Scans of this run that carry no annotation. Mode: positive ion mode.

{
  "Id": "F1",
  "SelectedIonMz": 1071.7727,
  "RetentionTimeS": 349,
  "productMz": [183.1470, 198.1221, 211.1440, 226.1189, 286.1733, 327.1667, 436.2537, 452.2821, 470.2447, 507.2200, 511.2844, 583.8391, 584.3269, 762.4256],
  "int": [706, 365, 485, 999, 313, 387, 409, 301, 349, 347, 367, 319, 331, 325]
}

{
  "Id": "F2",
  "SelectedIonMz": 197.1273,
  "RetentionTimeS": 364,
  "productMz": [78.9832, 118.9215, 121.9415, 123.0790, 134.0097, 138.9502, 156.9619, 157.9647, 158.8629, 167.1076, 174.9713, 175.9720, 176.9757, 192.9793],
  "int": [81, 82, 90, 92, 81, 279, 206, 85, 94, 89, 999, 116, 144, 115]
}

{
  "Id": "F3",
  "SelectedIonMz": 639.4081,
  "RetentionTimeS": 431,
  "productMz": [226.9558, 234.8729, 273.1194, 301.1400, 302.1432, 335.1260, 362.2176, 365.1308, 441.3752, 479.7966, 516.5541, 534.8760, 591.1819, 639.4065],
  "int": [49, 42, 42, 102, 59, 42, 59, 50, 47, 42, 54, 45, 44, 999]
}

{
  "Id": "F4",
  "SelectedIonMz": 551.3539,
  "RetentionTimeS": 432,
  "productMz": [181.0288, 217.0462, 271.1193, 273.1781, 275.2328, 301.1382, 337.2037, 401.3490, 425.2049, 427.2246, 465.2471, 470.1662, 470.8011, 551.3555],
  "int": [29, 29, 37, 33, 30, 80, 34, 29, 44, 40, 72, 29, 31, 999]
}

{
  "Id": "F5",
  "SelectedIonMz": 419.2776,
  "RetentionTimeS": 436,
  "productMz": [129.1032, 132.1064, 161.0905, 201.1021, 218.0927, 221.0087, 299.6925, 314.0839, 322.2139, 326.1617, 339.2194, 399.8406, 417.2450, 419.2754],
  "int": [77, 91, 82, 87, 92, 87, 82, 101, 137, 102, 94, 89, 114, 999]
}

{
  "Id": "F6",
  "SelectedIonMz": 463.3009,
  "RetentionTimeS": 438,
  "productMz": [76.9000, 156.0814, 224.9507, 265.1590, 270.1445, 281.1273, 303.1538, 309.1292, 315.0771, 401.1614, 405.2768, 419.1804, 435.1535, 463.3025],
  "int": [106, 117, 108, 108, 109, 111, 111, 140, 111, 108, 108, 128, 185, 999]
}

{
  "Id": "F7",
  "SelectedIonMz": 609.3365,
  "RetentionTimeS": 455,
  "productMz": [268.1681, 283.2812, 327.2264, 328.2184, 329.2312, 335.1294, 343.2237, 347.1867, 383.7991, 397.2057, 444.7223, 452.8328, 531.0300, 609.3405],
  "int": [105, 95, 94, 99, 102, 92, 115, 120, 105, 99, 118, 107, 128, 999]
}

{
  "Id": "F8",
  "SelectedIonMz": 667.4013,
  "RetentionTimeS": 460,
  "productMz": [139.0686, 184.0717, 271.1747, 287.1015, 300.0951, 339.8294, 369.2045, 371.1512, 390.1812, 405.2114, 480.7157, 599.2566, 622.0203, 667.4026],
  "int": [66, 64, 64, 64, 67, 68, 86, 62, 65, 64, 66, 63, 108, 999]
}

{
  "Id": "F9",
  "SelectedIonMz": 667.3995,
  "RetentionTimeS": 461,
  "productMz": [97.0966, 218.9951, 251.0133, 308.9022, 325.8640, 339.2251, 384.2591, 395.2235, 399.2647, 443.2565, 540.0374, 661.6382, 664.4722, 667.3994],
  "int": [102, 107, 105, 120, 104, 152, 114, 112, 101, 107, 114, 112, 134, 999]
}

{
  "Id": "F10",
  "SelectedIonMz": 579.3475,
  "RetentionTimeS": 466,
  "productMz": [155.0416, 156.9745, 202.0479, 301.1398, 302.1404, 311.1857, 361.0233, 377.2001, 467.4505, 481.6843, 493.2369, 576.4164, 577.4225, 579.3481],
  "int": [105, 91, 80, 174, 126, 97, 89, 94, 91, 85, 136, 262, 176, 999]
}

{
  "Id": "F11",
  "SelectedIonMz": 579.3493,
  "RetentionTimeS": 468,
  "productMz": [77.0064, 92.9002, 109.0287, 241.1413, 297.8029, 299.1594, 301.1403, 302.9707, 376.9529, 405.2733, 418.6641, 503.0404, 576.4122, 579.3489],
  "int": [120, 157, 129, 128, 108, 108, 224, 133, 108, 120, 109, 117, 190, 999]
}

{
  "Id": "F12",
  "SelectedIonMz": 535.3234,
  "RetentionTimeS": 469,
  "productMz": [117.8992, 245.0900, 292.2171, 332.8593, 337.2090, 343.2167, 420.3293, 463.0126, 477.7873, 504.3297, 508.3196, 532.5571, 533.3914, 535.3228],
  "int": [76, 78, 87, 76, 94, 76, 88, 79, 102, 89, 74, 99, 98, 999]
}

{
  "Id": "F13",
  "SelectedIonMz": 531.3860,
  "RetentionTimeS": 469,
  "productMz": [101.0418, 163.0443, 184.0718, 193.0794, 236.2520, 262.1735, 262.9240, 314.2260, 318.8937, 341.7967, 406.8555, 478.2002, 485.3339, 531.3856],
  "int": [122, 131, 152, 102, 111, 105, 114, 106, 117, 117, 109, 131, 114, 999]
}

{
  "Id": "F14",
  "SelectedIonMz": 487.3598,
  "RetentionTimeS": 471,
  "productMz": [90.9770, 158.9659, 164.9229, 184.0691, 194.1277, 197.1361, 240.9217, 321.1483, 356.1823, 359.2448, 365.1595, 409.3654, 428.8615, 487.3579],
  "int": [73, 65, 86, 70, 73, 77, 65, 82, 76, 65, 67, 67, 70, 999]
}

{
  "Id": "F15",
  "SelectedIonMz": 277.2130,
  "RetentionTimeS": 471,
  "productMz": [121.0325, 122.1150, 149.0242, 150.0271, 150.0490, 163.0976, 179.0816, 184.1122, 191.0862, 194.9123, 197.1137, 205.0057, 225.8970, 249.9594],
  "int": [106, 114, 999, 170, 118, 123, 113, 111, 145, 114, 106, 137, 135, 111]
}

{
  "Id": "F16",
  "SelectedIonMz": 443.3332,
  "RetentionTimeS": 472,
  "productMz": [147.0641, 158.9707, 164.9255, 189.1633, 215.9632, 240.9252, 262.9208, 307.2590, 341.2440, 362.8384, 365.1443, 437.2007, 441.7430, 443.3322],
  "int": [94, 98, 85, 87, 114, 84, 180, 81, 108, 81, 82, 84, 82, 999]
}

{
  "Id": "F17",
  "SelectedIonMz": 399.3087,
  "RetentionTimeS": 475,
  "productMz": [107.0472, 107.0884, 124.9978, 158.9708, 159.9699, 192.1085, 273.1822, 301.1416, 303.1820, 321.2054, 337.2016, 339.2186, 384.3257, 399.3092],
  "int": [128, 132, 154, 124, 139, 122, 126, 122, 166, 181, 147, 221, 137, 999]
}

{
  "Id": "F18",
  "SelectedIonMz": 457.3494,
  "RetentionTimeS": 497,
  "productMz": [96.9556, 158.9932, 177.0919, 184.0501, 184.8925, 189.1824, 194.0667, 213.0148, 225.0552, 338.7933, 339.2153, 413.2435, 417.1979, 457.3471],
  "int": [63, 65, 65, 80, 61, 74, 72, 63, 87, 65, 106, 65, 143, 999]
}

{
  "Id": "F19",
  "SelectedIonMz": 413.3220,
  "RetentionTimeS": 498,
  "productMz": [95.0895, 116.0031, 120.0915, 135.9821, 154.9437, 201.1361, 227.0699, 255.9918, 297.0759, 319.1967, 321.2134, 350.2755, 357.2270, 413.3229],
  "int": [100, 109, 114, 103, 117, 118, 115, 106, 104, 142, 143, 106, 103, 999]
}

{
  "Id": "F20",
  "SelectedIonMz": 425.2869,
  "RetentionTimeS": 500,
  "productMz": [81.0674, 102.0956, 134.0167, 162.9504, 162.9809, 162.9991, 183.2340, 201.0263, 217.0814, 262.8951, 263.2110, 269.2503, 300.8845, 425.2871],
  "int": [135, 128, 130, 130, 119, 128, 124, 124, 124, 117, 142, 159, 139, 999]
}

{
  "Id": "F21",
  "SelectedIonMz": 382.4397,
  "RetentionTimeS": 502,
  "productMz": [54.9454, 113.9844, 147.0135, 151.1517, 173.9842, 184.0701, 213.1135, 214.2511, 217.0082, 258.0667, 262.2549, 331.2105, 334.3443, 382.4403],
  "int": [62, 73, 72, 72, 65, 210, 64, 314, 65, 66, 87, 62, 64, 999]
}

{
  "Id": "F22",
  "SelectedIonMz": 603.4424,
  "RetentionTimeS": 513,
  "productMz": [121.1022, 150.0319, 159.0333, 196.0917, 264.2671, 265.2721, 282.2839, 301.1425, 314.1792, 333.2693, 371.1322, 469.2397, 596.9913, 603.4428],
  "int": [47, 42, 42, 41, 108, 69, 100, 48, 44, 45, 43, 42, 52, 999]
}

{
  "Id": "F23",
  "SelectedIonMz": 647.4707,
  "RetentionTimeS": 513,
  "productMz": [118.9071, 184.0690, 252.2652, 329.0475, 347.0906, 351.2434, 355.2373, 368.2923, 375.2758, 403.3066, 462.7772, 540.9895, 548.4544, 647.4672],
  "int": [104, 121, 100, 102, 97, 166, 99, 116, 105, 100, 97, 111, 97, 999]
}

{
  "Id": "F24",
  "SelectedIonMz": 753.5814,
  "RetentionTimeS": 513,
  "productMz": [95.0854, 124.9999, 135.1189, 146.9829, 184.0743, 361.2730, 392.2855, 570.5239, 571.5229, 573.4772, 694.5138, 695.5112, 697.4758, 753.5848],
  "int": [93, 109, 103, 336, 999, 311, 114, 240, 178, 82, 155, 82, 97, 192]
}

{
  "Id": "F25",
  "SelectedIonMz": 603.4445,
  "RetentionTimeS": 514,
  "productMz": [96.0418, 131.0713, 178.0604, 180.0885, 182.0439, 215.0526, 237.1175, 264.2702, 265.2654, 283.2781, 291.2223, 301.1480, 326.2519, 603.4405],
  "int": [69, 77, 52, 58, 61, 51, 60, 66, 84, 52, 52, 74, 56, 999]
}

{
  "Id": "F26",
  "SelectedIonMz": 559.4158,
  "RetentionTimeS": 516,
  "productMz": [102.1258, 151.1567, 184.0757, 233.0819, 274.2050, 291.1716, 301.2115, 302.2178, 305.2589, 315.1951, 327.2187, 343.2256, 557.3922, 559.4176],
  "int": [78, 75, 117, 66, 70, 74, 603, 196, 74, 120, 89, 74, 81, 999]
}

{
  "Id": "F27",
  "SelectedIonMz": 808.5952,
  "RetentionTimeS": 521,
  "productMz": [146.9838, 184.0771, 262.0549, 601.5273, 603.5474, 623.5123, 624.5198, 625.5270, 747.5117, 748.5019, 749.5190, 750.5273, 806.5738, 808.5948],
  "int": [864, 999, 158, 166, 146, 255, 122, 274, 123, 143, 257, 114, 289, 325]
}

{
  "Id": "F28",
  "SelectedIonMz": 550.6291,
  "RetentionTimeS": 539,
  "productMz": [184.0739, 184.8969, 199.0245, 227.0727, 275.9323, 286.0551, 298.9050, 307.1997, 313.1618, 376.7676, 491.2551, 494.0171, 532.1900, 550.6268],
  "int": [111, 55, 55, 57, 60, 59, 57, 55, 57, 56, 57, 60, 73, 999]
}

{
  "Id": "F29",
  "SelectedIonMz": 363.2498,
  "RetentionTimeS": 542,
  "productMz": [98.1042, 104.1101, 117.0224, 124.9976, 149.0184, 159.0462, 184.0736, 185.0873, 259.2541, 264.2662, 273.2577, 284.2919, 335.1991, 361.3052],
  "int": [70, 95, 87, 253, 71, 70, 999, 70, 80, 598, 84, 89, 80, 105]
}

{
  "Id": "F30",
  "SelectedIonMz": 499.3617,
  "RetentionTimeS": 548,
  "productMz": [90.9752, 171.0080, 193.0906, 198.1451, 200.1593, 231.8910, 301.1399, 327.2223, 344.1936, 346.2065, 418.2538, 496.1450, 497.3230, 499.3588],
  "int": [114, 89, 95, 95, 102, 120, 86, 87, 128, 99, 94, 89, 89, 999]
}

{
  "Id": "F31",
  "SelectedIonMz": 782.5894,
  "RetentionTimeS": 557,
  "productMz": [86.0988, 146.9864, 184.0791, 577.5334, 578.5402, 597.5017, 599.5185, 600.5198, 601.5291, 721.4993, 723.5134, 724.5167, 780.5726, 782.5884],
  "int": [76, 759, 999, 222, 88, 137, 268, 133, 55, 115, 247, 162, 153, 419]
}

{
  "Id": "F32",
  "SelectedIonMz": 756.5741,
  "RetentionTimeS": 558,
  "productMz": [86.0990, 146.9860, 184.0792, 551.5191, 552.5245, 570.5350, 571.5422, 573.5017, 574.5060, 694.5353, 696.5530, 697.4975, 698.4986, 756.5731],
  "int": [40, 355, 999, 116, 51, 55, 61, 127, 64, 45, 44, 96, 91, 143]
}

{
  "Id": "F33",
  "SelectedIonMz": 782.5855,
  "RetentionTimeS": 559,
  "productMz": [86.0987, 146.9859, 184.0781, 575.5168, 577.5320, 578.5361, 597.5001, 599.5140, 600.5173, 601.5251, 723.5099, 724.5091, 780.5673, 782.5847],
  "int": [46, 464, 999, 43, 107, 59, 107, 184, 60, 72, 180, 109, 111, 321]
}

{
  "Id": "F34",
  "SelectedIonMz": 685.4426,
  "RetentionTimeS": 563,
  "productMz": [181.0552, 183.0480, 233.0789, 317.2174, 361.0694, 383.7889, 389.2290, 498.2920, 543.0284, 621.3680, 681.7495, 682.4116, 683.2971, 685.4421],
  "int": [47, 46, 54, 47, 45, 47, 49, 49, 60, 45, 45, 48, 52, 999]
}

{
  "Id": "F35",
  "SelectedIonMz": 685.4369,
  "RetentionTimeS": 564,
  "productMz": [150.1133, 230.1429, 312.9704, 332.9666, 338.2338, 343.2116, 347.1300, 348.7913, 351.2462, 513.2874, 597.3524, 637.2113, 683.4401, 685.4398],
  "int": [49, 48, 64, 50, 52, 52, 52, 47, 91, 49, 48, 50, 132, 999]
}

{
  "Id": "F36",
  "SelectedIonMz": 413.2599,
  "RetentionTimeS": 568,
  "productMz": [124.9990, 174.0184, 186.1896, 189.0125, 301.1356, 302.1328, 319.1483, 339.1874, 345.2402, 357.1870, 410.4604, 411.3448, 411.4650, 413.2595],
  "int": [92, 92, 88, 372, 919, 177, 88, 88, 92, 87, 120, 99, 163, 999]
}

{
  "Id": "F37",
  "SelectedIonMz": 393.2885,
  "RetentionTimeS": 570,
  "productMz": [105.0531, 116.9812, 141.0191, 149.0208, 150.0233, 170.9861, 174.9852, 184.0695, 185.0077, 206.1082, 305.2072, 349.2211, 391.2745, 393.2916],
  "int": [54, 64, 49, 999, 238, 70, 88, 112, 49, 78, 50, 63, 120, 169]
}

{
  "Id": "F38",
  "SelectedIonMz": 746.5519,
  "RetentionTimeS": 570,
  "productMz": [83.0808, 97.0981, 109.0984, 111.1119, 184.0703, 247.2363, 265.2458, 339.2841, 341.2987, 603.5203, 604.5262, 605.5358, 606.5373, 607.5414],
  "int": [72, 72, 73, 70, 170, 67, 111, 67, 117, 410, 186, 999, 465, 139]
}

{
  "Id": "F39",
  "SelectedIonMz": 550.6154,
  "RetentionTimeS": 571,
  "productMz": [148.9328, 184.8860, 186.9595, 244.8796, 252.8697, 264.1480, 321.2248, 347.4061, 356.2086, 430.0307, 504.1183, 508.7125, 548.5503, 550.6158],
  "int": [33, 34, 38, 34, 36, 37, 33, 36, 37, 38, 39, 34, 37, 999]
}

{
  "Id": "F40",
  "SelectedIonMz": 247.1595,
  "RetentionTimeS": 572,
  "productMz": [81.0221, 83.0567, 102.0867, 107.0540, 124.0832, 125.0867, 147.9508, 148.0818, 154.0672, 165.1066, 228.2219, 245.1080, 245.1454, 247.1601],
  "int": [41, 45, 43, 98, 999, 67, 41, 118, 49, 101, 51, 47, 44, 41]
}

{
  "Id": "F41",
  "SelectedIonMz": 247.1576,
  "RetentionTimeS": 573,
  "productMz": [83.0561, 105.0659, 107.0534, 108.0577, 118.9659, 124.0821, 148.0822, 149.0809, 162.0325, 165.1045, 176.0820, 191.0981, 228.2165, 243.0225],
  "int": [73, 64, 60, 69, 66, 999, 260, 67, 105, 105, 69, 61, 63, 61]
}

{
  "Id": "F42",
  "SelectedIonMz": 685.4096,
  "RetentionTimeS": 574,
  "productMz": [246.0306, 333.9619, 345.1925, 354.2478, 399.8032, 401.3429, 408.7721, 424.1582, 440.3165, 497.2343, 616.5856, 665.4300, 683.4038, 685.4110],
  "int": [34, 33, 33, 31, 44, 43, 39, 36, 33, 35, 32, 32, 42, 999]
}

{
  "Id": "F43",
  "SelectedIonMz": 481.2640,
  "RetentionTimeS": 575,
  "productMz": [95.0800, 102.0876, 115.9707, 127.0332, 192.0044, 206.0407, 235.0862, 270.8730, 315.1724, 343.2057, 437.2376, 441.3874, 479.3281, 481.2643],
  "int": [87, 104, 80, 87, 100, 80, 81, 87, 145, 80, 97, 83, 145, 999]
}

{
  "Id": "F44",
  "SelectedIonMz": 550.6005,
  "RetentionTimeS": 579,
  "productMz": [170.0499, 223.0780, 232.0102, 237.0575, 263.0407, 282.0919, 298.3337, 299.3564, 302.0715, 315.1661, 393.1058, 526.3439, 548.5641, 550.6014],
  "int": [44, 54, 46, 43, 45, 55, 45, 46, 51, 45, 46, 62, 44, 999]
}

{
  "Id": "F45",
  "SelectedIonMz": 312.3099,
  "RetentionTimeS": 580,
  "productMz": [106.0569, 107.0789, 116.0999, 134.0975, 135.0706, 137.0298, 225.0798, 253.1248, 268.1258, 296.1506, 298.1380, 310.1185, 310.3175, 312.3091],
  "int": [93, 90, 87, 85, 82, 84, 96, 82, 90, 82, 93, 90, 85, 999]
}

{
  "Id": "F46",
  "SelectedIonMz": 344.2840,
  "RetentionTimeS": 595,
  "productMz": [59.9523, 116.0680, 154.9637, 186.9984, 247.0781, 247.2000, 249.9768, 300.2755, 301.1303, 328.2528, 342.1647, 342.1941, 342.3449, 344.2841],
  "int": [118, 106, 86, 108, 108, 89, 96, 96, 87, 230, 94, 87, 104, 999]
}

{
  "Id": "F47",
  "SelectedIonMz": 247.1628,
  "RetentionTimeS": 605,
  "productMz": [83.0605, 107.0570, 111.0937, 124.0851, 125.0700, 125.0900, 148.0837, 149.0790, 149.0870, 164.0765, 165.1151, 166.1160, 172.1718, 228.1519],
  "int": [84, 78, 62, 999, 94, 83, 431, 70, 65, 79, 78, 70, 73, 101]
}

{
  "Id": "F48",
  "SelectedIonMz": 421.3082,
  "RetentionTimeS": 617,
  "productMz": [87.8810, 110.0649, 121.0301, 125.0987, 170.9993, 199.0275, 210.1841, 269.8705, 302.3035, 309.1843, 365.2447, 419.2436, 419.2764, 421.3060],
  "int": [105, 96, 126, 120, 106, 156, 128, 98, 106, 106, 201, 125, 130, 999]
}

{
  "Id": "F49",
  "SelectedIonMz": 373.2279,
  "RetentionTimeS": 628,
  "productMz": [62.0392, 88.9989, 129.0695, 131.0736, 161.1336, 178.9034, 191.1041, 202.1181, 203.0239, 215.1323, 310.3120, 327.2227, 329.2534, 371.2061],
  "int": [735, 562, 562, 578, 627, 562, 512, 529, 578, 487, 578, 999, 495, 801]
}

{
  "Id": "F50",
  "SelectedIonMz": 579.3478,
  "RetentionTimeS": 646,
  "productMz": [120.0893, 155.0477, 177.1131, 184.0232, 195.0982, 199.0609, 205.0483, 217.1487, 352.9966, 403.1909, 447.2162, 537.7947, 577.3713, 579.3464],
  "int": [103, 96, 112, 109, 85, 96, 110, 98, 95, 106, 101, 113, 85, 999]
}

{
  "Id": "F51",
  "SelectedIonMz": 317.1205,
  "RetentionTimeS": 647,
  "productMz": [104.0452, 107.0822, 149.0500, 153.0960, 153.9137, 167.0898, 178.1730, 187.1457, 213.1248, 226.1422, 233.0821, 248.9235, 315.1746, 317.1201],
  "int": [107, 97, 100, 100, 105, 99, 96, 102, 92, 89, 96, 135, 94, 999]
}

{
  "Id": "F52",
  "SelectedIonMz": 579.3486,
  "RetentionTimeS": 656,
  "productMz": [205.0571, 214.0866, 279.0020, 335.1228, 339.8959, 394.8645, 398.3482, 441.2171, 574.8922, 575.8888, 577.2539, 577.3160, 577.5692, 579.3466],
  "int": [58, 61, 75, 88, 65, 57, 92, 71, 71, 88, 58, 56, 83, 999]
}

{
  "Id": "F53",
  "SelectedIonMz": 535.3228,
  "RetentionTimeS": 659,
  "productMz": [124.0868, 142.0642, 147.1244, 173.1331, 184.8887, 254.0556, 313.9294, 335.0281, 401.8113, 477.1230, 487.3332, 533.3282, 533.3630, 535.3232],
  "int": [106, 88, 114, 93, 91, 90, 95, 127, 104, 96, 95, 91, 95, 999]
}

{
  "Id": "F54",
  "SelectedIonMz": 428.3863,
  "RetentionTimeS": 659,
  "productMz": [132.0998, 141.0071, 165.1452, 172.0780, 187.0315, 191.0024, 199.0274, 210.8676, 271.1750, 289.1669, 293.1389, 317.1320, 357.2021, 428.3905],
  "int": [72, 70, 68, 68, 73, 70, 70, 78, 82, 74, 69, 70, 74, 999]
}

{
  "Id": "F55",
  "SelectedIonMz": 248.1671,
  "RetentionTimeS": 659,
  "productMz": [83.0609, 107.0591, 122.0733, 124.0859, 125.0894, 139.9798, 148.0885, 149.0912, 162.0443, 163.1129, 166.1168, 177.0921, 206.0802, 221.0918],
  "int": [72, 188, 111, 999, 233, 83, 199, 77, 72, 64, 94, 117, 78, 66]
}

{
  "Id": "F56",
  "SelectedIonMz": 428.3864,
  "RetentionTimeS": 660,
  "productMz": [107.0452, 177.0948, 185.1010, 187.0071, 205.0856, 213.1544, 254.1350, 255.0865, 261.1384, 361.1709, 407.1808, 425.7390, 426.2864, 428.3895],
  "int": [113, 124, 92, 99, 94, 95, 104, 126, 113, 97, 115, 99, 119, 999]
}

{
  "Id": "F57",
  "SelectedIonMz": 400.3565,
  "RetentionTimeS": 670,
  "productMz": [116.0695, 149.0596, 163.0773, 169.0224, 173.0102, 185.9536, 193.1568, 229.0992, 231.1407, 266.1840, 309.1924, 325.1541, 359.1898, 400.3557],
  "int": [127, 132, 142, 121, 144, 136, 110, 110, 136, 153, 109, 121, 151, 999]
}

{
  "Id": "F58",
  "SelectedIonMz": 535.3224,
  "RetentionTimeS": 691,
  "productMz": [125.0919, 155.0304, 158.9908, 228.0984, 318.7944, 330.0545, 337.0468, 361.8131, 395.3147, 413.9633, 443.7969, 465.3811, 517.3816, 535.3224],
  "int": [97, 104, 117, 109, 209, 133, 95, 116, 116, 104, 104, 117, 109, 999]
}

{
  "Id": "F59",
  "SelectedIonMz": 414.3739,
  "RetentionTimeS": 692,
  "productMz": [118.9658, 154.9711, 162.9936, 167.0358, 181.0583, 193.8842, 195.0623, 201.1673, 346.2434, 369.3043, 371.2398, 381.2920, 400.2906, 414.3737],
  "int": [70, 60, 58, 51, 52, 63, 58, 65, 67, 52, 75, 54, 59, 999]
}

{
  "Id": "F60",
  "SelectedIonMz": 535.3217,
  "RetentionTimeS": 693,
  "productMz": [96.9224, 202.0479, 241.0426, 248.2027, 298.1324, 301.0536, 318.7945, 355.0840, 381.8151, 473.2144, 488.3342, 489.7937, 532.6124, 535.3237],
  "int": [106, 111, 83, 85, 93, 85, 91, 82, 104, 82, 82, 88, 85, 999]
}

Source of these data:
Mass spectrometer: maXis
Sample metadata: run type: blank; method: C18 RP-UHPLC, positive mode, maXis Impact
Data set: Breast Milk metabolomics - Solvent Screen
Repository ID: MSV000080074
